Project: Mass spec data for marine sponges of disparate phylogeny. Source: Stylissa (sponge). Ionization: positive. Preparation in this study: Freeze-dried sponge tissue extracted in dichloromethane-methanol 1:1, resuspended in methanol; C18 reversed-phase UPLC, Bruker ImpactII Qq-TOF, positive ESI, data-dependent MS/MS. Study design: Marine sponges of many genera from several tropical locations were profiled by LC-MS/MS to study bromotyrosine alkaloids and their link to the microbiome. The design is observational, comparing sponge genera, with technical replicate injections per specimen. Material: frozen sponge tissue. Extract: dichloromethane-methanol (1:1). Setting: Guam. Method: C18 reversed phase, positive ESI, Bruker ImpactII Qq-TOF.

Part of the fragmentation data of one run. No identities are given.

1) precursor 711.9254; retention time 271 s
strong (>30%): 330.8895 387.9399 389.9378
medium (5-30%): 309.0208 328.8916 332.8875 388.9426 390.9407 391.9362
weak (<5%): 308.0141

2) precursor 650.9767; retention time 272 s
strong (>30%): 324.9929 326.9908
medium (5-30%): 203.0680 245.0897 246.0747 281.9870 283.9841 324.0087 326.0044 327.9932 545.9572
weak (<5%): 328.0205

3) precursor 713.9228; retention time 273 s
strong (>30%): 330.8897 387.9401 389.9381
medium (5-30%): 309.0217 328.8918 332.8879 388.9431 390.9406 391.9362
weak (<5%): 311.0195

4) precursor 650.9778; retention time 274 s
strong (>30%): 203.0683 324.9926 326.9910
medium (5-30%): 246.0743 281.9865 283.9854 324.0092 326.0031 327.9935
weak (<5%): 226.9631 293.1175

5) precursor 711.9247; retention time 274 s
strong (>30%): 328.8918 330.8896 387.9398 389.9378
medium (5-30%): 309.0214 332.8880 388.9427 390.9405 391.9360
weak (<5%): 308.0141

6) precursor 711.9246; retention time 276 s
strong (>30%): 328.8915 330.8896 387.9399 389.9380
medium (5-30%): 309.0213 332.8879 388.9431 390.9405 391.9360
weak (<5%): 308.0142

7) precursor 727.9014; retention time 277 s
strong (>30%): 344.0242 401.9193 403.9174 405.9162
medium (5-30%): 173.0920 244.0812 279.9953 281.9932 323.0011 324.0067 324.9992 402.9220 404.9200
weak (<5%): 346.0215

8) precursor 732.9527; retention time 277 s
strong (>30%): 173.0916 344.0236 346.0222 405.9170
medium (5-30%): 281.9925 324.9987 326.0050 345.0267 347.0246 389.9378 403.9180 404.9203 406.9203
weak (<5%): 155.0806

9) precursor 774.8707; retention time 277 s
strong (>30%): 387.9399 389.9381
medium (5-30%): 328.8919 330.8900 388.9432 390.9413 391.9362
weak (<5%): 309.0211 332.8877

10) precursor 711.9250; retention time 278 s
strong (>30%): 328.8913 330.8892 387.9395 389.9376
medium (5-30%): 309.0208 332.8875 388.9423 390.9403 391.9358
weak (<5%): 308.0134

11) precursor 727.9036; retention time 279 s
strong (>30%): 344.0240 401.9193 403.9174 405.9156
medium (5-30%): 173.0910 244.0822 279.9948 281.9926 323.0005 324.0042 324.9984 402.9223 404.9199
weak (<5%): 346.0226

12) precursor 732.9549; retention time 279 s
strong (>30%): 173.0916 344.0237 346.0215 403.9172 405.9159
medium (5-30%): 281.9934 324.9983 326.0056 345.0267 347.0252 387.9384 389.9378 404.9200 406.9192

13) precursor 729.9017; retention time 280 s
strong (>30%): 344.0239 346.0222 401.9196 403.9174 405.9163
medium (5-30%): 173.0917 244.0828 279.9951 281.9935 323.0009 324.0054 324.9997 404.9207 406.9192

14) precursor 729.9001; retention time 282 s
strong (>30%): 344.0238 346.0223 401.9197 403.9177 405.9160
medium (5-30%): 173.0914 244.0825 279.9947 281.9930 323.0010 324.0062 324.9990 402.9216 404.9205

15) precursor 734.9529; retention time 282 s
strong (>30%): 173.0915 344.0239 346.0217
medium (5-30%): 345.0273 347.0248 389.9383 405.9166
weak (<5%): 324.9984

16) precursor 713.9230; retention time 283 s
strong (>30%): 387.9400 389.9379
medium (5-30%): 328.8917 330.8897 332.8877 388.9431 390.9405 391.9364
weak (<5%): 309.0214

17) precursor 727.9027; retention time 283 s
strong (>30%): 401.9196 403.9177
medium (5-30%): 173.0912 244.0829 279.9951 281.9933 323.0016 324.9990 344.0238 402.9218 404.9208 405.9157
weak (<5%): 346.0220

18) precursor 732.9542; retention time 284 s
strong (>30%): 344.0240 346.0219 403.9185 405.9161
medium (5-30%): 173.0916 281.9933 324.9992 345.0267 347.0251 389.9383 404.9208 406.9190
weak (<5%): 155.0809 326.0050

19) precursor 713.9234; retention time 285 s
strong (>30%): 387.9404 389.9384
medium (5-30%): 328.8921 330.8900 332.8883 388.9439 390.9413 391.9365
weak (<5%): 309.0217 372.9119

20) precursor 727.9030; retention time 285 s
strong (>30%): 401.9193 403.9174
medium (5-30%): 244.0825 279.9951 281.9931 323.0010 324.9987 344.0238 402.9229 404.9210 405.9160
weak (<5%): 173.0919 324.0057

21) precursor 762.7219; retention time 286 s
strong (>30%): 437.7381 438.2392
medium (5-30%): 360.0190 362.0173 423.7408 424.2410 438.7401

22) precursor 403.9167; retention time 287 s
strong (>30%): 201.0765 401.9192 403.9173
medium (5-30%): 131.0600 223.9572 225.9557 227.0559 244.0824 279.9945 281.9930 293.9744 295.9729 323.0007 324.9989

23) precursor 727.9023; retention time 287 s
strong (>30%): 401.9193 403.9172
medium (5-30%): 244.0824 279.9948 281.9931 323.0009 324.9988 344.0235 402.9221 404.9209 405.9158

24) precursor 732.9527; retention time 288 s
strong (>30%): 324.9991 344.0240 346.0218 403.9176 405.9159
medium (5-30%): 173.0916 244.0828 279.9961 281.9930 323.0009 326.0038 345.0274 404.9201 406.9187

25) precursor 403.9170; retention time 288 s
strong (>30%): 201.0765 227.0560 279.9948 401.9194 403.9175
medium (5-30%): 131.0600 223.9571 225.9555 244.0827 281.9931 293.9749 295.9733 323.0009 324.9992

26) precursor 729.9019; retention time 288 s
strong (>30%): 401.9193 403.9174 405.9157
medium (5-30%): 244.0823 279.9949 281.9929 323.0009 324.9990 344.0237 346.0220 402.9221 404.9202 406.9185
weak (<5%): 324.0049

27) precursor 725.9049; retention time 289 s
strong (>30%): 323.0010 401.9195 403.9176
medium (5-30%): 244.0826 279.9954 281.9931 324.9992 402.9226 404.9208 405.9161
weak (<5%): 324.0045

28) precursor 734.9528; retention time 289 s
strong (>30%): 173.0915 344.0238 346.0218 405.9160
medium (5-30%): 244.0834 281.9930 324.9991 326.0039 345.0281 347.0257 403.9193 404.9198 406.9190 407.9298

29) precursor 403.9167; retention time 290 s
strong (>30%): 201.0767 227.0561 279.9951 281.9932 401.9197 403.9179
medium (5-30%): 131.0600 223.9573 225.9559 244.0827 293.9745 295.9735 323.0012 324.9993

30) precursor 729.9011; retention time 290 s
strong (>30%): 403.9178 405.9160
medium (5-30%): 244.0829 279.9951 281.9934 323.0013 324.9989 344.0246 401.9198 402.9229 404.9205
weak (<5%): 406.9188

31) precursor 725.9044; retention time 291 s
strong (>30%): 401.9201 403.9180
medium (5-30%): 244.0829 279.9952 281.9936 323.0015 324.0053 324.9994 402.9225 404.9214 405.9165

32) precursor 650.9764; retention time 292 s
strong (>30%): 203.0684 324.9929 326.9909
medium (5-30%): 246.0743 281.9868 283.9852 325.9965 327.9937

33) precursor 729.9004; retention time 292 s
strong (>30%): 403.9176 405.9159
medium (5-30%): 244.0825 279.9951 281.9932 323.0013 324.9992 401.9196 402.9219 404.9206 406.9189
weak (<5%): 324.0049 326.0038 344.0240

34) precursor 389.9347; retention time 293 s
strong (>30%): 228.0875 330.8896 332.8875 387.9248 389.9347
medium (5-30%): 186.0656 201.0767 249.9731 265.9745 279.9786 280.9846 307.9970 309.0047 328.8914

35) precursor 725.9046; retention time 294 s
strong (>30%): 401.9196 403.9178
medium (5-30%): 244.0824 279.9950 281.9934 323.0011 324.9993 402.9225 404.9204 405.9162

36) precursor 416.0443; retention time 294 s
strong (>30%): 186.0993 245.1128 416.0458
medium (5-30%): 150.0784 199.0708 209.0918 230.0895 246.1159

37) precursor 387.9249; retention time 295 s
strong (>30%): 228.0880 265.9753 328.8922 330.8904 385.9250 387.9260
medium (5-30%): 186.0660 201.0770 263.9770 277.9798 278.9874 279.9787 305.9987 307.9977

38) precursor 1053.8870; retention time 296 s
strong (>30%): 401.9196 403.9176 405.9159
medium (5-30%): 323.0008 402.9225 404.9206
weak (<5%): 324.9991 406.9187

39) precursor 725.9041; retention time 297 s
strong (>30%): 401.9201 403.9179
medium (5-30%): 244.0827 279.9955 281.9933 323.0013 324.9994 402.9231 404.9209 405.9164
weak (<5%): 324.0057

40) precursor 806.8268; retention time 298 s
strong (>30%): 401.9200 403.9182 405.9163
medium (5-30%): 279.9954 281.9934 323.0016 324.9988 402.9234 404.9210
weak (<5%): 244.0837 324.0045 344.0247 406.9185

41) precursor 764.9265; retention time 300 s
strong (>30%): 189.0868 360.0191 362.0171
medium (5-30%): 344.0248 346.0226 361.0219 363.0195
weak (<5%): 171.0760

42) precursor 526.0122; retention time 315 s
strong (>30%): 243.0536
medium (5-30%): 134.0581 135.0662 161.0808 162.0896 163.0958 179.0928 196.1182 201.0323 227.0588 229.1177 260.0801 508.9242 510.9218

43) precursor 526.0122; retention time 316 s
strong (>30%): 243.0537
medium (5-30%): 134.0581 135.0656 161.0817 162.0892 163.0966 179.0919 201.0318 207.0536 227.0592 260.0800 278.0921 508.9240 510.9212

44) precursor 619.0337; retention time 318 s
strong (>30%): 229.1181 241.1180 258.1446 617.0342 619.0325
medium (5-30%): 146.0703 175.0967 199.0965 224.0919 230.1206 339.1666 368.1922 506.9870 508.9850

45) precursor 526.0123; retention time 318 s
strong (>30%): 243.0535
medium (5-30%): 134.0579 135.0653 161.0815 162.0889 163.0966 179.0917 201.0321 207.0530 227.0594 229.1186 260.0803 508.9216 510.9203

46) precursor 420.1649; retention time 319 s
strong (>30%): 136.0494 153.0759 403.9157
medium (5-30%): 68.0495 94.0283 179.0550 249.8483 251.8466 358.8947 387.9215 401.9178 405.9142 417.9485
weak (<5%): 356.8964

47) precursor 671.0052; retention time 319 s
strong (>30%): 278.1019 290.1021 671.0043
medium (5-30%): 192.0867 291.1056 307.1286 320.1239 332.1238 337.1507 349.1502 366.1773 652.9938 654.9914 669.0061

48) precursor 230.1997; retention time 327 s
strong (>30%): 230.2000
weak (<5%): 81.0696 96.0805 136.1112 137.1191 166.1581 206.1900 210.1838 222.1859 223.1922

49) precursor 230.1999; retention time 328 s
strong (>30%): 230.2000
weak (<5%): 95.0854 96.0808 136.1119 210.1848 222.1860 222.2019 223.1930

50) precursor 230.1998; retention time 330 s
strong (>30%): 230.1995
weak (<5%): 81.0699 96.0803 110.0955 194.1888 222.1860 222.2006

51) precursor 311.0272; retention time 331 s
strong (>30%): 122.0697 171.9371 173.9350
medium (5-30%): 94.0277 96.0547 136.0854 139.0960 143.9426 145.9406 148.0852 231.1329 277.1857 303.1644 311.0255

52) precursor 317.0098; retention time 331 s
strong (>30%): 120.0539 171.9370 173.9349 183.0746 249.8468 251.8448 253.8429
medium (5-30%): 94.0275 146.0632 162.0750 188.9634 222.0296 223.0288 268.8716

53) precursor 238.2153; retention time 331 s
strong (>30%): 236.1981 238.2137
medium (5-30%): 229.2081
weak (<5%): 96.0798 110.0962 136.1106 150.1262 151.1335 162.1259 208.1842 215.1932 220.2035 230.1994 231.1878

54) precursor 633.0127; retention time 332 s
strong (>30%): 137.0806 246.0959 365.1437 631.0106 633.0091
medium (5-30%): 120.0541 162.0757 320.1227 324.0060 326.0042 337.1492 353.1439 443.0539 445.0520

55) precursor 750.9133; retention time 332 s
strong (>30%): 368.0106 370.0091 482.0601 748.9103 750.9083
medium (5-30%): 146.0696 356.0112 358.0092 415.0592 417.0569 429.0568 480.0625 730.8997 732.8981

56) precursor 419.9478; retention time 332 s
strong (>30%): 122.0698 389.9349
medium (5-30%): 80.0484 110.0698 139.0967 149.0803 249.8468 251.8448 253.8427 354.0348 387.9359 391.9324 419.9464
weak (<5%): 96.0543

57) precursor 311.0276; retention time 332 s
strong (>30%): 122.0684 171.9353 173.9332
medium (5-30%): 96.0535 136.0839 139.0944 143.9409 145.9389 148.0835 152.0838 165.0733 231.1302 277.1826 303.1614

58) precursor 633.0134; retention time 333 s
strong (>30%): 120.0529 137.0790 162.0739 246.0936 324.0023 326.0010 365.1398 443.0494 445.0470 631.0041
medium (5-30%): 245.0852 320.1193 337.1451 353.1399

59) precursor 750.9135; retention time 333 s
strong (>30%): 146.0680 358.0062 368.0071 370.0051 415.0551 417.0527 482.0547 748.9030
medium (5-30%): 356.0068 387.0307 429.0525 480.0576 730.8928 732.8930

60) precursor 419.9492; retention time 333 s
strong (>30%): 122.0684 389.9305
medium (5-30%): 80.0478 110.0691 123.0711 139.0941 169.0751 249.8448 251.8421 253.8400 387.9322 391.9281
weak (<5%): 149.0790 338.0176
